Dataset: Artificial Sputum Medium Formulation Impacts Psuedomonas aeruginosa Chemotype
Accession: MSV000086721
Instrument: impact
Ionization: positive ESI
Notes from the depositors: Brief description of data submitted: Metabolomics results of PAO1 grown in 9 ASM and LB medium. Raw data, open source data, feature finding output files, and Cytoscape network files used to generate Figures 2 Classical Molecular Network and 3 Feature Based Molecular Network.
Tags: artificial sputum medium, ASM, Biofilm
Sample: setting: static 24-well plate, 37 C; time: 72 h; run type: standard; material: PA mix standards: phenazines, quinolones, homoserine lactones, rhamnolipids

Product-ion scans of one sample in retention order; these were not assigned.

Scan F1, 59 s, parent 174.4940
|| m/e || rel. int. ||
|| 58.9888 || 488 ||
|| 67.9937 || 257 ||
|| 68.9923 || 58 ||
|| 72.9913 || 252 ||
|| 76.9983 || 247 ||
|| 86.0043 || 188 ||
|| 90.9846 || 111 ||
|| 95.0103 || 65 ||
|| 97.9948 || 999 ||
|| 105.9814 || 90 ||
|| 106.9995 || 906 ||
|| 116.0055 || 668 ||
|| 116.9981 || 73 ||
|| 134.9192 || 93 ||
|| 137.0023 || 85 ||
|| 146.0065 || 65 ||
|| 148.9696 || 66 ||
|| 150.9566 || 89 ||

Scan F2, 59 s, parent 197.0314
|| m/e || rel. int. ||
|| 65.0062 || 99 ||
|| 67.9945 || 137 ||
|| 91.0008 || 129 ||
|| 97.9945 || 275 ||
|| 102.9529 || 766 ||
|| 109.0115 || 305 ||
|| 112.9959 || 127 ||
|| 118.0155 || 140 ||
|| 119.0195 || 116 ||
|| 121.0102 || 819 ||
|| 121.0684 || 904 ||
|| 130.0171 || 459 ||
|| 142.9559 || 145 ||
|| 155.9744 || 201 ||
|| 162.9535 || 112 ||
|| 169.0757 || 110 ||
|| 180.9665 || 999 ||
|| 182.9630 || 178 ||

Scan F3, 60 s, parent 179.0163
|| m/e || rel. int. ||
|| 85.9816 || 42 ||
|| 91.0562 || 62 ||
|| 98.9934 || 70 ||
|| 101.0032 || 999 ||
|| 102.0052 || 80 ||
|| 102.9526 || 52 ||
|| 102.9985 || 50 ||
|| 106.9897 || 47 ||
|| 110.0081 || 237 ||
|| 111.0078 || 97 ||
|| 115.0080 || 97 ||
|| 119.0172 || 82 ||
|| 131.9955 || 77 ||
|| 133.0022 || 55 ||
|| 140.0095 || 83 ||
|| 142.9736 || 46 ||

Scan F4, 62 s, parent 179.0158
|| m/e || rel. int. ||
|| 67.9946 || 56 ||
|| 100.0062 || 102 ||
|| 100.0767 || 42 ||
|| 101.0036 || 999 ||
|| 101.9925 || 41 ||
|| 102.9498 || 54 ||
|| 102.9975 || 53 ||
|| 106.9923 || 50 ||
|| 110.0091 || 280 ||
|| 115.0063 || 156 ||
|| 118.0028 || 110 ||
|| 119.0158 || 72 ||
|| 124.9643 || 40 ||
|| 131.9947 || 58 ||
|| 140.0102 || 51 ||
|| 140.9967 || 60 ||

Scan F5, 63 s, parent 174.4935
|| m/e || rel. int. ||
|| 58.9897 || 339 ||
|| 62.0201 || 59 ||
|| 67.9942 || 483 ||
|| 72.9913 || 343 ||
|| 76.9990 || 457 ||
|| 79.0222 || 137 ||
|| 86.0040 || 120 ||
|| 97.9943 || 751 ||
|| 98.9909 || 110 ||
|| 107.0006 || 999 ||
|| 114.9833 || 83 ||
|| 116.0048 || 585 ||
|| 116.9098 || 81 ||
|| 134.9191 || 153 ||
|| 137.0006 || 117 ||
|| 146.0054 || 153 ||
|| 148.9710 || 81 ||
|| 149.9421 || 62 ||

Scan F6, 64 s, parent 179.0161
|| m/e || rel. int. ||
|| 60.9855 || 168 ||
|| 63.0022 || 54 ||
|| 73.9926 || 50 ||
|| 79.0209 || 47 ||
|| 84.0821 || 46 ||
|| 101.0031 || 999 ||
|| 102.0039 || 43 ||
|| 102.9530 || 81 ||
|| 109.0078 || 59 ||
|| 110.0092 || 112 ||
|| 119.0138 || 64 ||
|| 124.9630 || 73 ||
|| 124.9853 || 68 ||
|| 132.9977 || 60 ||
|| 139.0099 || 82 ||
|| 140.0133 || 56 ||
|| 140.9971 || 106 ||
|| 159.0076 || 44 ||

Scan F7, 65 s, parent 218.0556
|| m/e || rel. int. ||
|| 98.9762 || 946 ||
|| 98.9938 || 524 ||
|| 99.9892 || 557 ||
|| 101.0030 || 334 ||
|| 102.9525 || 393 ||
|| 107.0012 || 360 ||
|| 108.9959 || 287 ||
|| 110.0063 || 367 ||
|| 115.0058 || 345 ||
|| 117.0033 || 221 ||
|| 118.0015 || 307 ||
|| 132.9986 || 228 ||
|| 138.9956 || 331 ||
|| 140.0088 || 999 ||
|| 140.9984 || 504 ||
|| 148.0036 || 254 ||
|| 163.0015 || 285 ||
|| 180.9677 || 595 ||

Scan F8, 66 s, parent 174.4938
|| m/e || rel. int. ||
|| 58.9888 || 350 ||
|| 67.9943 || 210 ||
|| 72.9923 || 286 ||
|| 76.9984 || 257 ||
|| 79.0249 || 63 ||
|| 82.9692 || 52 ||
|| 86.0033 || 54 ||
|| 86.9930 || 82 ||
|| 90.9828 || 118 ||
|| 97.9949 || 901 ||
|| 98.9856 || 75 ||
|| 99.9894 || 89 ||
|| 105.9810 || 67 ||
|| 107.0002 || 999 ||
|| 116.0044 || 436 ||
|| 132.9429 || 57 ||
|| 134.9181 || 95 ||
|| 137.0007 || 194 ||

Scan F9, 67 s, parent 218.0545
|| m/e || rel. int. ||
|| 69.9885 || 87 ||
|| 74.9886 || 101 ||
|| 98.9752 || 873 ||
|| 98.9938 || 249 ||
|| 99.9901 || 201 ||
|| 101.0027 || 123 ||
|| 102.9518 || 213 ||
|| 106.9514 || 100 ||
|| 108.9947 || 87 ||
|| 110.0080 || 357 ||
|| 115.0055 || 200 ||
|| 121.0090 || 210 ||
|| 131.9935 || 88 ||
|| 138.0008 || 98 ||
|| 139.0064 || 143 ||
|| 140.0106 || 999 ||
|| 140.9947 || 253 ||
|| 180.9659 || 130 ||

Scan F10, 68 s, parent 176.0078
|| m/e || rel. int. ||
|| 58.9888 || 453 ||
|| 59.9850 || 117 ||
|| 67.9933 || 315 ||
|| 72.9906 || 182 ||
|| 76.9986 || 177 ||
|| 82.9748 || 70 ||
|| 86.0039 || 259 ||
|| 90.9835 || 206 ||
|| 97.9951 || 890 ||
|| 98.9781 || 202 ||
|| 99.9913 || 125 ||
|| 106.8816 || 62 ||
|| 106.9997 || 999 ||
|| 107.9985 || 72 ||
|| 108.9974 || 85 ||
|| 116.0044 || 485 ||
|| 118.9487 || 64 ||
|| 137.0009 || 160 ||

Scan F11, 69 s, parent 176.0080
|| m/e || rel. int. ||
|| 58.9890 || 321 ||
|| 62.9909 || 90 ||
|| 67.9934 || 383 ||
|| 72.9920 || 316 ||
|| 76.9982 || 163 ||
|| 86.0056 || 122 ||
|| 90.9836 || 128 ||
|| 97.9947 || 999 ||
|| 98.9749 || 167 ||
|| 98.9926 || 184 ||
|| 99.9886 || 134 ||
|| 102.9519 || 102 ||
|| 106.9996 || 891 ||
|| 108.9953 || 105 ||
|| 116.0054 || 782 ||
|| 125.0106 || 114 ||
|| 137.0020 || 107 ||
|| 146.0062 || 99 ||

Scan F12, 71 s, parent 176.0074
|| m/e || rel. int. ||
|| 58.9888 || 251 ||
|| 59.9859 || 61 ||
|| 62.9895 || 50 ||
|| 67.9943 || 409 ||
|| 72.9944 || 125 ||
|| 76.9996 || 142 ||
|| 79.0207 || 59 ||
|| 86.0037 || 60 ||
|| 90.9831 || 65 ||
|| 91.9811 || 49 ||
|| 97.9946 || 999 ||
|| 98.9750 || 160 ||
|| 98.9943 || 132 ||
|| 107.0002 || 536 ||
|| 107.9988 || 108 ||
|| 108.9953 || 59 ||
|| 116.0054 || 468 ||
|| 137.0024 || 112 ||

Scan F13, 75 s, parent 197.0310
|| m/e || rel. int. ||
|| 65.0053 || 150 ||
|| 67.9937 || 102 ||
|| 70.9584 || 72 ||
|| 79.0235 || 85 ||
|| 97.9944 || 116 ||
|| 102.9528 || 697 ||
|| 104.9476 || 91 ||
|| 106.9989 || 247 ||
|| 109.0116 || 182 ||
|| 114.9468 || 93 ||
|| 120.9608 || 65 ||
|| 121.0098 || 151 ||
|| 121.0680 || 999 ||
|| 130.0158 || 136 ||
|| 132.9572 || 92 ||
|| 134.9799 || 88 ||
|| 136.9819 || 69 ||
|| 180.9657 || 490 ||

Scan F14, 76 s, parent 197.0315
|| m/e || rel. int. ||
|| 65.0057 || 120 ||
|| 70.9572 || 118 ||
|| 72.9402 || 138 ||
|| 79.0217 || 79 ||
|| 97.9970 || 168 ||
|| 102.9523 || 965 ||
|| 106.9991 || 117 ||
|| 107.9996 || 138 ||
|| 116.9674 || 104 ||
|| 119.0195 || 107 ||
|| 121.0101 || 199 ||
|| 121.0685 || 999 ||
|| 130.0188 || 136 ||
|| 142.9530 || 128 ||
|| 157.0126 || 119 ||
|| 158.0263 || 120 ||
|| 180.9663 || 632 ||
|| 181.0133 || 79 ||

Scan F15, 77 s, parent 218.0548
|| m/e || rel. int. ||
|| 69.0069 || 99 ||
|| 97.9961 || 168 ||
|| 98.9751 || 999 ||
|| 101.0043 || 161 ||
|| 102.9539 || 86 ||
|| 110.0090 || 287 ||
|| 111.0059 || 78 ||
|| 115.0085 || 125 ||
|| 116.9871 || 91 ||
|| 122.9866 || 98 ||
|| 132.9908 || 97 ||
|| 140.0101 || 300 ||
|| 140.9957 || 156 ||
|| 162.9954 || 86 ||
|| 165.0174 || 78 ||
|| 167.9405 || 80 ||
|| 180.9678 || 245 ||
|| 198.9727 || 125 ||

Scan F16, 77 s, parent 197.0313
|| m/e || rel. int. ||
|| 79.0213 || 215 ||
|| 87.9292 || 149 ||
|| 98.9743 || 100 ||
|| 102.9524 || 998 ||
|| 107.0013 || 197 ||
|| 109.0119 || 140 ||
|| 111.9848 || 124 ||
|| 116.0133 || 104 ||
|| 121.0104 || 230 ||
|| 121.0681 || 870 ||
|| 126.0115 || 87 ||
|| 130.0173 || 98 ||
|| 132.9577 || 85 ||
|| 134.9793 || 118 ||
|| 137.0092 || 105 ||
|| 142.9534 || 197 ||
|| 180.9662 || 999 ||
|| 182.9611 || 131 ||

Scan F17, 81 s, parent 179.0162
|| m/e || rel. int. ||
|| 91.0015 || 50 ||
|| 98.9738 || 54 ||
|| 99.9903 || 78 ||
|| 100.0050 || 90 ||
|| 101.0028 || 999 ||
|| 102.9535 || 102 ||
|| 102.9982 || 95 ||
|| 107.0002 || 78 ||
|| 109.0127 || 75 ||
|| 110.0066 || 181 ||
|| 111.0040 || 48 ||
|| 115.0069 || 90 ||
|| 121.0691 || 47 ||
|| 122.9870 || 60 ||
|| 132.9976 || 63 ||
|| 140.0089 || 120 ||
|| 155.9025 || 64 ||
|| 159.0046 || 80 ||

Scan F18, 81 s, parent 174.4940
|| m/e || rel. int. ||
|| 58.9885 || 376 ||
|| 62.0187 || 107 ||
|| 67.9936 || 763 ||
|| 72.9903 || 360 ||
|| 74.9558 || 84 ||
|| 76.9976 || 612 ||
|| 80.0231 || 100 ||
|| 90.9836 || 92 ||
|| 97.9939 || 999 ||
|| 98.9842 || 209 ||
|| 102.9529 || 249 ||
|| 106.9989 || 837 ||
|| 108.9926 || 125 ||
|| 114.9883 || 75 ||
|| 116.0044 || 372 ||
|| 134.9216 || 138 ||
|| 137.0051 || 129 ||
|| 150.9503 || 191 ||

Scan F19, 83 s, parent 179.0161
|| m/e || rel. int. ||
|| 62.9935 || 54 ||
|| 67.9933 || 52 ||
|| 93.9887 || 50 ||
|| 98.9750 || 107 ||
|| 99.9921 || 50 ||
|| 101.0027 || 999 ||
|| 102.0097 || 86 ||
|| 102.9508 || 102 ||
|| 102.9973 || 139 ||
|| 106.9987 || 72 ||
|| 107.9977 || 70 ||
|| 110.0094 || 149 ||
|| 115.0042 || 70 ||
|| 116.0087 || 54 ||
|| 116.9720 || 51 ||
|| 124.9646 || 52 ||
|| 138.9991 || 63 ||
|| 140.9922 || 53 ||

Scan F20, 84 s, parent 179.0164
|| m/e || rel. int. ||
|| 71.9887 || 100 ||
|| 91.0538 || 55 ||
|| 99.9911 || 64 ||
|| 100.0778 || 50 ||
|| 100.9379 || 57 ||
|| 101.0030 || 999 ||
|| 102.9534 || 97 ||
|| 102.9975 || 97 ||
|| 103.9302 || 54 ||
|| 109.0114 || 81 ||
|| 110.0097 || 186 ||
|| 115.0050 || 150 ||
|| 116.0018 || 67 ||
|| 139.0008 || 56 ||
|| 140.0112 || 133 ||
|| 150.9459 || 100 ||
|| 159.0006 || 72 ||
|| 165.9904 || 122 ||

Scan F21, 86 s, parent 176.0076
|| m/e || rel. int. ||
|| 58.9887 || 364 ||
|| 59.9889 || 53 ||
|| 67.9930 || 327 ||
|| 68.9923 || 52 ||
|| 72.9916 || 81 ||
|| 76.9982 || 63 ||
|| 79.0202 || 52 ||
|| 86.0034 || 58 ||
|| 97.9944 || 999 ||
|| 98.9780 || 239 ||
|| 99.9904 || 61 ||
|| 100.9987 || 77 ||
|| 106.9995 || 518 ||
|| 116.0059 || 333 ||
|| 117.0023 || 75 ||
|| 125.0136 || 77 ||
|| 137.0011 || 106 ||
|| 146.0063 || 92 ||

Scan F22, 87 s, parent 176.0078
|| m/e || rel. int. ||
|| 58.9898 || 227 ||
|| 67.9931 || 340 ||
|| 72.9907 || 82 ||
|| 76.9982 || 108 ||
|| 82.9756 || 96 ||
|| 89.9783 || 82 ||
|| 90.9843 || 90 ||
|| 91.9796 || 103 ||
|| 97.9944 || 885 ||
|| 98.9757 || 320 ||
|| 98.9914 || 109 ||
|| 99.9871 || 93 ||
|| 100.9858 || 82 ||
|| 107.0002 || 999 ||
|| 107.9976 || 138 ||
|| 116.0050 || 409 ||
|| 137.0032 || 126 ||
|| 142.9568 || 80 ||

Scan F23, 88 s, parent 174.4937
|| m/e || rel. int. ||
|| 58.9892 || 877 ||
|| 62.9912 || 141 ||
|| 67.9942 || 674 ||
|| 70.9599 || 124 ||
|| 72.9376 || 110 ||
|| 78.0122 || 108 ||
|| 82.9707 || 108 ||
|| 86.0035 || 276 ||
|| 90.9835 || 240 ||
|| 91.9772 || 110 ||
|| 97.9941 || 999 ||
|| 98.9743 || 200 ||
|| 106.9997 || 697 ||
|| 116.0066 || 634 ||
|| 134.9206 || 306 ||
|| 146.0081 || 299 ||
|| 148.9814 || 131 ||
|| 152.9488 || 131 ||

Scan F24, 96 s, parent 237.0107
|| m/e || rel. int. ||
|| 98.9745 || 999 ||
|| 99.9782 || 162 ||
|| 102.9516 || 131 ||
|| 107.0011 || 113 ||
|| 107.9960 || 66 ||
|| 116.9865 || 154 ||
|| 117.0060 || 61 ||
|| 128.0302 || 86 ||
|| 149.0101 || 56 ||
|| 158.0256 || 137 ||
|| 159.0239 || 71 ||
|| 159.9388 || 53 ||
|| 161.0079 || 56 ||
|| 167.0336 || 55 ||
|| 176.9899 || 261 ||
|| 180.9676 || 222 ||
|| 182.9597 || 60 ||
|| 183.9679 || 102 ||

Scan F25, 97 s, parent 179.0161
|| m/e || rel. int. ||
|| 60.9856 || 92 ||
|| 61.9730 || 68 ||
|| 62.9909 || 83 ||
|| 67.9943 || 60 ||
|| 98.9746 || 130 ||
|| 98.9936 || 79 ||
|| 99.9903 || 109 ||
|| 100.0066 || 230 ||
|| 101.0031 || 999 ||
|| 102.0020 || 185 ||
|| 110.0084 || 341 ||
|| 115.0079 || 140 ||
|| 116.0077 || 110 ||
|| 120.9607 || 62 ||
|| 124.9640 || 97 ||
|| 131.9991 || 67 ||
|| 140.0122 || 66 ||
|| 159.0041 || 208 ||

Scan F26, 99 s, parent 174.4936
|| m/e || rel. int. ||
|| 55.9408 || 87 ||
|| 58.9895 || 542 ||
|| 67.9928 || 440 ||
|| 68.9923 || 111 ||
|| 72.9894 || 132 ||
|| 73.9899 || 90 ||
|| 76.9986 || 257 ||
|| 86.0034 || 299 ||
|| 90.9834 || 83 ||
|| 97.9946 || 863 ||
|| 100.9838 || 80 ||
|| 102.9534 || 132 ||
|| 107.0006 || 999 ||
|| 114.9884 || 81 ||
|| 116.0047 || 397 ||
|| 125.0131 || 178 ||
|| 146.0064 || 151 ||
|| 162.9511 || 70 ||

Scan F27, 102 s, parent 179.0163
|| m/e || rel. int. ||
|| 59.9877 || 57 ||
|| 98.9755 || 169 ||
|| 101.0032 || 999 ||
|| 102.9975 || 77 ||
|| 124.9660 || 44 ||
|| 140.0085 || 123 ||

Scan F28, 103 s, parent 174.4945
|| m/e || rel. int. ||
|| 58.9883 || 453 ||
|| 64.9761 || 139 ||
|| 67.9951 || 261 ||
|| 72.9925 || 286 ||
|| 76.9987 || 431 ||
|| 86.9946 || 94 ||
|| 90.9831 || 125 ||
|| 96.9742 || 95 ||
|| 97.9941 || 999 ||
|| 98.9749 || 248 ||
|| 102.9522 || 177 ||
|| 107.0007 || 581 ||
|| 114.9472 || 141 ||
|| 116.0034 || 343 ||
|| 134.9158 || 101 ||
|| 137.0014 || 129 ||
|| 142.9519 || 116 ||
|| 148.9741 || 157 ||

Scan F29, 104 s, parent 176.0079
|| m/e || rel. int. ||
|| 58.9885 || 399 ||
|| 67.9925 || 519 ||
|| 68.9937 || 117 ||
|| 72.9903 || 254 ||
|| 76.9981 || 265 ||
|| 81.9997 || 209 ||
|| 86.0027 || 151 ||
|| 97.9942 || 999 ||
|| 98.9768 || 144 ||
|| 99.9879 || 81 ||
|| 102.9518 || 130 ||
|| 105.9815 || 77 ||
|| 106.9999 || 622 ||
|| 107.9977 || 239 ||
|| 116.0072 || 254 ||
|| 125.0126 || 122 ||
|| 137.0018 || 465 ||
|| 149.9422 || 79 ||

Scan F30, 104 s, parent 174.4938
|| m/e || rel. int. ||
|| 58.9885 || 454 ||
|| 67.9928 || 446 ||
|| 76.9994 || 341 ||
|| 82.9676 || 105 ||
|| 86.0034 || 415 ||
|| 87.9309 || 121 ||
|| 89.9876 || 130 ||
|| 90.9877 || 173 ||
|| 97.9950 || 812 ||
|| 99.9862 || 115 ||
|| 100.9725 || 146 ||
|| 105.9808 || 177 ||
|| 106.9988 || 950 ||
|| 108.9944 || 273 ||
|| 116.0060 || 999 ||
|| 116.9846 || 199 ||
|| 134.9192 || 154 ||
|| 137.0013 || 345 ||
